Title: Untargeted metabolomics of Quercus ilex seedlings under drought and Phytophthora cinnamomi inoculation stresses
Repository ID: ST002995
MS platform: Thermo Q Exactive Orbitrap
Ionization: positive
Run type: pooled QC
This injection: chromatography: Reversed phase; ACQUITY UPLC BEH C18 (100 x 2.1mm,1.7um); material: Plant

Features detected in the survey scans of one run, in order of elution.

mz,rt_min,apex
281.0476,12.59,2.1e6
149.0059,12.59,1.7e6
116.9814,12.59,1.6e6
116.9900,12.63,1.4e6
171.0988,12.65,1.7e6
129.0300,12.67,1.9e6
102.1275,12.68,9.7e6
294.9384,12.68,4.7e6
158.1536,12.68,2.0e6
149.0059,12.68,1.9e6
116.9817,12.68,1.7e6
164.9297,12.69,1.2e7
288.9216,12.69,8.2e6
167.0581,12.69,4.4e6
151.0448,12.69,4.2e6
356.9087,12.69,3.7e6
232.9170,12.69,2.6e6
300.9044,12.69,1.9e6
362.8746,12.69,1.6e6
174.0608,12.69,1.7e6
548.5030,12.70,1.0e7
88.1118,12.70,7.3e6
424.8960,12.70,2.8e6
576.5344,12.70,2.3e6
475.4137,12.70,2.2e6
562.5190,12.70,2.0e6
560.5030,12.70,1.9e6
107.0489,12.70,1.5e6
269.0967,12.71,1.3e6
173.0781,12.73,5.5e6
116.1431,12.73,2.3e6
149.0058,12.75,1.7e6
116.9901,12.76,1.5e6
133.0023,12.77,2.9e6
116.9816,12.78,1.4e6
166.0612,12.78,3.5e6
130.1588,12.80,2.0e6
226.9000,12.80,1.7e6
116.9900,12.80,1.4e6
551.4427,12.81,1.8e6
